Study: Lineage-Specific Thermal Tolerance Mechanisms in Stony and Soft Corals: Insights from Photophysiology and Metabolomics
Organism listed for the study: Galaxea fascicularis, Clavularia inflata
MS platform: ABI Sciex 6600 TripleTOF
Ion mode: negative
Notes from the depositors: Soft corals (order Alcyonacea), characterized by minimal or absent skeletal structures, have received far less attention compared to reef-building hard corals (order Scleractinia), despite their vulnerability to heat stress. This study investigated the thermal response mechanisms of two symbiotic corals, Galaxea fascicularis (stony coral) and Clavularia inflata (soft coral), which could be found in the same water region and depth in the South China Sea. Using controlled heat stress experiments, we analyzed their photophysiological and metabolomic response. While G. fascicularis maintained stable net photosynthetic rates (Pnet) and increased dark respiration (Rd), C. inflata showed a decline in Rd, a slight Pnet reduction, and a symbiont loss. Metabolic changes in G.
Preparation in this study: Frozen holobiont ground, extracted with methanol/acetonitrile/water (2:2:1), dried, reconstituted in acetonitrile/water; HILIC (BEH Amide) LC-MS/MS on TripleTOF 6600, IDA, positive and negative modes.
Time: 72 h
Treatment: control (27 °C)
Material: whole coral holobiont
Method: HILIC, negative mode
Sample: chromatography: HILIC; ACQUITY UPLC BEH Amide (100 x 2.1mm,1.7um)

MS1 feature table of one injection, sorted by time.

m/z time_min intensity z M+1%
646.479 2.52 3.4e3 - -
724.502 2.52 3.3e3 - -
379.179 2.52 3.3e3 - -
726.502 2.52 3.2e3 - -
494.178 2.52 3.2e3 - -
360.096 2.52 3.1e3 - -
397.186 2.52 3.1e3 - -
333.094 2.52 2.9e3 - -
641.219 2.52 2.9e3 - -
371.106 2.52 2.7e3 - -
236.023 2.52 2.3e3 - -
1107.432 2.52 2.1e3 - -
937.580 2.52 2.0e3 - -
579.274 2.53 1.5e4 - -
990.362 2.53 1.3e4 - -
699.358 2.53 1.3e4 1 36
224.033 2.53 1.0e4 - -
389.109 2.53 6.9e3 - -
425.086 2.53 5.7e3 - -
1049.476 2.53 5.7e3 1 50
397.258 2.53 5.6e3 - -
393.226 2.53 4.6e3 - -
670.187 2.53 4.4e3 3 76
673.343 2.53 4.0e3 - -
1067.462 2.53 3.9e3 1 59
988.355 2.53 3.8e3 1 72
1103.427 2.53 3.6e3 1 55
266.067 2.53 3.6e3 - -
405.108 2.53 2.8e3 - -
501.259 2.53 2.6e3 - -
259.013 2.53 2.4e3 - -
516.129 2.53 2.4e3 - -
1111.450 2.53 2.3e3 - -
403.183 2.53 2.3e3 - -
311.048 2.53 2.3e3 - -
469.145 2.53 1.9e3 - -
1051.490 2.54 1.9e4 1 58
386.193 2.54 7.0e3 - -
664.455 2.54 5.1e3 - -
1105.433 2.54 4.8e3 - -
264.062 2.54 2.4e3 - -
655.333 2.54 2.0e3 - -
979.519 2.55 4.0e4 1 52
521.287 2.55 3.3e4 1 26
818.560 2.55 1.4e4 1 34
734.207 2.55 1.1e4 1 45
211.108 2.55 9.5e3 - -
758.499 2.55 8.7e3 - -
605.356 2.55 8.2e3 - -
387.086 2.55 7.8e3 - -
507.270 2.55 5.7e3 - -
609.233 2.55 5.0e3 1 41
1089.455 2.55 3.9e3 1 68
1087.455 2.55 3.3e3 1 67
540.366 2.55 2.6e3 - -
740.259 2.55 2.4e3 - -
929.528 2.56 2.1e4 1 40
1025.479 2.56 1.8e4 1 65
613.239 2.56 1.5e4 1 28
977.581 2.56 1.5e4 1 50
776.234 2.56 1.3e4 1 53
935.570 2.56 9.8e3 1 47
321.108 2.56 6.0e3 - -
136.891 2.56 4.5e3 - -
992.358 2.56 3.3e3 - -
671.192 2.56 3.2e3 - -
481.424 2.56 2.8e3 - -
962.423 2.56 2.8e3 - -
660.497 2.56 2.6e3 - -
681.117 2.56 2.2e3 - -
649.203 2.57 2.4e4 1 29
989.548 2.57 2.3e4 1 65
964.429 2.57 1.2e4 - -
509.288 2.57 1.1e4 - -
677.122 2.57 1.0e4 - -
679.119 2.57 8.9e3 - -
907.540 2.57 8.6e3 1 51
485.260 2.57 6.8e3 - -
553.518 2.57 4.8e3 - -
1029.480 2.57 4.7e3 - -
1077.419 2.57 4.1e3 - -
285.182 2.57 3.9e3 - -
1079.419 2.57 3.7e3 - -
665.182 2.57 3.6e3 - -
1057.533 2.57 2.9e3 - -
399.199 2.57 2.5e3 - -
1045.466 2.57 2.0e3 - -
636.422 2.58 7.0e3 - -
1063.444 2.58 6.1e3 - -
653.203 2.58 5.9e3 - -
701.164 2.58 3.9e3 - -
966.426 2.58 3.3e3 - -
1041.454 2.58 3.2e3 - -
678.420 2.58 2.7e3 - -
1163.476 2.59 3.0e4 1 74
553.268 2.59 2.1e4 1 20
419.086 2.59 2.0e4 - -
909.556 2.59 1.7e4 1 44
170.024 2.59 1.5e4 - -
243.063 2.59 1.3e4 - -
730.465 2.59 8.9e3 - -
421.084 2.59 6.3e3 - -
760.512 2.59 4.8e3 - -
731.166 2.59 3.6e3 - -
905.528 2.59 3.0e3 1 78
175.007 2.59 2.8e3 - -
889.589 2.59 2.8e3 - -
300.039 2.59 2.7e3 - -
953.500 2.59 2.7e3 - -
339.121 2.59 2.4e3 - -
1003.483 2.59 2.3e3 - -
716.461 2.59 2.1e3 - -
294.993 2.59 1.9e3 - -
483.271 2.60 3.4e4 1 20
939.486 2.60 2.7e4 1 65
107.036 2.60 2.6e4 - -
733.181 2.60 2.4e4 - -
575.227 2.60 2.3e4 1 25
641.113 2.60 2.0e4 1 57
134.891 2.60 1.5e4 1 8
1091.462 2.60 1.1e4 1 53
272.000 2.60 1.1e4 - -
577.324 2.60 1.1e4 - -
873.337 2.60 1.1e4 1 52
671.186 2.60 9.3e3 - -
212.057 2.60 7.0e3 - -
133.628 2.60 5.3e3 - -
623.177 2.60 5.2e3 1 47
172.021 2.60 5.2e3 - -
576.224 2.60 4.8e3 - -
642.150 2.60 4.8e3 - -
230.067 2.60 4.4e3 - -
957.274 2.60 3.2e3 - -
92.025 2.60 3.0e3 - -
269.112 2.60 2.9e3 - -
625.224 2.60 2.9e3 - -
210.041 2.60 2.7e3 - -
406.161 2.60 2.6e3 - -
326.205 2.60 2.2e3 - -
984.517 2.60 2.1e3 - -
229.064 2.60 2.1e3 - -
134.865 2.60 1.9e3 - -
232.072 2.60 1.9e3 - -
608.184 2.61 3.4e4 1 29
778.215 2.61 3.2e4 1 60
701.117 2.61 1.7e4 1 52
481.257 2.61 1.6e4 - -
531.167 2.61 1.5e4 1 47
272.068 2.61 1.1e4 - -
368.017 2.61 9.6e3 - -
608.683 2.61 9.1e3 2 109
660.154 2.61 7.7e3 1 42
705.121 2.61 5.6e3 - -
377.997 2.61 5.1e3 - -
379.995 2.61 3.3e3 - -
887.575 2.61 3.0e3 - -
397.139 2.61 1.9e3 - -
800.204 2.61 1.8e3 - -
917.502 2.62 1.9e4 1 48
370.012 2.62 7.2e3 - -
315.074 2.62 5.6e3 - -
707.304 2.62 2.0e3 - -
323.088 2.63 1.4e4 - -
325.202 2.63 1.1e4 - -
1007.513 2.63 8.1e3 1 39
992.522 2.63 5.5e3 - -
186.041 2.63 5.5e3 - -
206.046 2.63 4.9e3 - -
581.257 2.63 3.4e3 - -
915.489 2.63 3.3e3 - -
300.067 2.63 2.3e3 - -
219.070 2.63 2.2e3 - -
675.143 2.63 1.8e3 - -
895.516 2.64 1.5e4 1 53
893.501 2.64 6.4e3 - -
621.174 2.64 3.5e3 - -
466.111 2.64 2.2e3 - -
1023.508 2.65 1.4e4 1 61
648.459 2.65 8.4e3 1 37
450.150 2.65 2.5e3 - -
609.313 2.65 2.0e3 - -
373.069 2.66 1.6e4 1 16
981.499 2.66 5.4e3 1 52
433.182 2.66 3.4e3 - -
325.102 2.66 3.1e3 - -
469.159 2.66 2.8e3 - -
316.069 2.66 2.4e3 - -
405.100 2.66 2.3e3 - -
241.083 2.67 1.8e4 - -
258.921 2.67 1.7e4 1 22
198.954 2.67 1.7e4 - -
997.498 2.67 9.2e3 1 50
311.054 2.67 8.7e3 - -
197.093 2.67 8.7e3 - -
240.028 2.67 7.0e3 - -
312.908 2.67 6.6e3 1 20
871.516 2.67 6.4e3 1 50
339.181 2.67 5.5e3 - -
330.918 2.67 5.4e3 - -
601.267 2.67 5.3e3 - -
302.928 2.67 4.4e3 - -
276.931 2.67 4.4e3 1 20
408.154 2.67 4.1e3 - -
182.932 2.67 4.0e3 - -
595.247 2.67 3.9e3 1 25
380.905 2.67 3.8e3 - -
223.072 2.67 3.8e3 - -
558.330 2.67 3.8e3 - -
313.050 2.67 3.3e3 - -
177.040 2.67 3.1e3 - -
159.905 2.67 3.0e3 - -
298.057 2.67 2.9e3 - -
413.171 2.67 2.8e3 - -
252.942 2.67 2.7e3 - -
525.222 2.67 2.7e3 - -
213.088 2.67 2.7e3 - -
332.916 2.67 2.6e3 - -
215.033 2.67 2.4e3 - -
341.063 2.67 2.3e3 - -
301.931 2.67 2.2e3 - -
242.025 2.67 2.1e3 - -
256.766 2.67 2.1e3 - -
397.126 2.67 2.0e3 - -
379.908 2.67 2.0e3 - -
254.076 2.67 2.0e3 - -
311.912 2.67 1.9e3 - -
395.243 2.67 1.8e3 - -
999.507 2.69 3.4e4 1 52
146.866 2.69 1.8e4 - -
144.870 2.69 1.7e4 - -
1009.527 2.69 1.7e4 1 53
155.911 2.69 1.4e4 1 13
257.927 2.69 5.8e3 - -
197.958 2.69 4.2e3 - -
790.190 2.69 4.1e3 1 34
372.178 2.69 3.1e3 - -
471.244 2.69 2.8e3 - -
455.323 2.69 2.4e3 - -
199.954 2.69 1.9e3 - -
620.426 2.70 1.1e4 1 29
581.292 2.70 6.3e3 1 40
614.339 2.70 6.2e3 - -
309.133 2.70 4.2e3 - -
977.519 2.70 3.3e3 - -
650.474 2.70 2.9e3 - -
681.184 2.70 2.5e3 - -
405.057 2.70 2.0e3 - -
97.029 2.70 1.9e3 - -
403.057 2.70 1.9e3 - -
343.078 2.70 1.9e3 - -
830.587 2.71 8.2e3 1 53
316.130 2.71 4.4e3 - -
649.206 2.72 3.3e4 1 42
613.234 2.72 1.4e4 1 35
577.241 2.72 1.1e4 1 30
366.130 2.72 1.0e4 - -
653.202 2.72 1.0e4 1 32
467.250 2.72 9.4e3 - -
559.284 2.72 4.5e3 - -
468.065 2.72 4.4e3 - -
503.224 2.72 3.8e3 - -
553.518 2.72 3.5e3 - -
665.182 2.72 3.3e3 - -
975.504 2.72 2.8e3 - -
376.033 2.72 2.8e3 - -
470.064 2.72 2.4e3 - -
700.467 2.72 1.9e3 - -
772.202 2.73 2.1e4 1 59
786.180 2.73 1.9e4 1 59
302.066 2.73 1.8e4 1 15
553.267 2.73 1.5e4 1 33
135.031 2.73 1.3e4 - -
452.081 2.73 9.3e3 - -
983.511 2.73 8.2e3 1 56
607.371 2.73 5.0e3 - -
575.251 2.73 3.3e3 - -
270.110 2.73 2.9e3 - -
750.206 2.73 2.8e3 1 54
796.245 2.73 2.7e3 - -
462.170 2.73 2.2e3 - -
580.252 2.73 2.1e3 - -
581.254 2.73 2.1e3 - -
802.557 2.74 1.0e4 1 48
454.079 2.74 8.6e3 - -
673.167 2.74 7.7e3 - -
369.144 2.75 1.8e4 - -
333.168 2.75 1.3e4 - -
371.141 2.75 6.5e3 - -
208.120 2.75 5.0e3 - -
882.596 2.75 2.6e3 1 44
647.141 2.77 5.9e3 - -
433.135 2.77 5.2e3 - -
433.181 2.77 4.8e3 - -
469.158 2.77 4.1e3 - -
389.146 2.77 2.8e3 - -
676.152 2.77 2.6e3 - -
579.339 2.77 2.5e3 - -
307.099 2.77 2.4e3 - -
400.171 2.77 2.3e3 - -
447.198 2.77 1.9e3 - -
527.252 2.78 3.5e4 1 29
398.196 2.78 1.3e4 1 28
236.093 2.78 5.1e3 - -
363.982 2.78 4.7e3 - -
244.082 2.78 3.7e3 - -
589.360 2.78 3.5e3 1 36
224.103 2.78 2.9e3 - -
621.177 2.78 2.2e3 - -
582.132 2.79 5.6e3 1 34
365.981 2.79 2.2e3 - -
674.136 2.79 2.1e3 - -
658.169 2.80 1.6e4 1 66
294.134 2.80 3.4e3 - -
790.311 2.80 3.1e3 - -
682.214 2.80 1.9e3 - -
434.302 2.80 1.8e3 - -
501.256 2.81 2.5e4 1 29
721.156 2.81 2.1e4 1 53
702.457 2.81 8.3e3 1 46
628.420 2.81 6.4e3 1 42
414.190 2.81 3.9e3 - -
345.129 2.81 3.7e3 - -
774.333 2.81 3.1e3 - -
736.371 2.81 3.1e3 1 41
788.312 2.81 2.7e3 - -
677.146 2.81 2.5e3 - -
323.186 2.81 2.4e3 - -
772.337 2.81 2.4e3 - -
689.130 2.81 1.9e3 - -
355.128 2.83 5.8e3 - -
466.092 2.83 5.8e3 - -
441.307 2.83 5.7e3 1 27
319.151 2.83 4.7e3 - -
355.992 2.83 4.6e3 - -
561.330 2.83 3.6e3 1 37
639.246 2.83 3.5e3 1 55
357.986 2.83 2.0e3 - -
384.177 2.83 1.8e3 - -
309.074 2.84 5.2e3 - -
353.998 2.84 4.9e3 - -
206.045 2.84 3.2e3 - -
260.078 2.85 3.1e4 1 12
273.109 2.85 3.1e4 - -
241.083 2.85 1.6e4 - -
197.093 2.85 9.5e3 - -
992.561 2.85 9.3e3 - -
484.159 2.85 7.7e3 1 29
148.863 2.85 6.2e3 - -
210.041 2.85 5.8e3 - -
698.524 2.85 5.0e3 1 46
457.229 2.85 4.3e3 1 33
213.088 2.85 3.5e3 - -
555.139 2.85 3.5e3 - -
185.046 2.85 2.0e3 - -
198.077 2.85 1.8e3 - -
192.066 2.86 4.4e3 - -
219.077 2.86 2.2e3 - -
148.077 2.86 2.1e3 - -
325.105 2.86 1.8e3 - -
366.130 2.87 9.8e3 - -
755.491 2.87 7.6e3 1 45
468.065 2.87 5.9e3 - -
437.207 2.87 4.4e3 - -
410.120 2.87 3.1e3 - -
470.065 2.87 3.0e3 - -
505.339 2.89 9.4e3 1 32
280.119 2.89 8.3e3 - -
738.426 2.89 7.4e3 1 48
346.106 2.89 4.8e3 - -
521.225 2.89 4.4e3 - -
712.536 2.89 2.5e3 - -
624.364 2.89 2.2e3 - -
659.149 2.90 3.6e4 1 54
657.139 2.90 2.8e4 1 50
742.457 2.90 1.7e4 1 43
266.103 2.90 9.9e3 - -
683.198 2.90 3.1e3 1 56
838.005 2.90 3.1e3 - -
382.486 2.90 2.4e3 - -
1052.018 2.90 1.9e3 - -
462.989 2.91 4.4e3 - -
409.985 2.91 4.1e3 1 39
355.985 2.91 3.9e3 - -
515.991 2.91 3.1e3 - -
407.988 2.91 2.8e3 - -
383.483 2.91 2.1e3 - -
710.396 2.91 1.9e3 - -
174.041 2.92 3.0e4 1 10
487.240 2.92 2.5e4 1 26
314.089 2.92 1.2e4 - -
577.300 2.92 1.2e4 - -
424.040 2.92 1.2e4 - -
276.062 2.92 1.1e4 - -
716.442 2.92 7.3e3 1 52
130.051 2.92 6.7e3 - -
426.037 2.92 5.7e3 - -
714.426 2.92 4.4e3 - -
496.141 2.92 3.7e3 - -
153.032 2.92 3.4e3 - -
766.192 2.92 2.1e3 - -
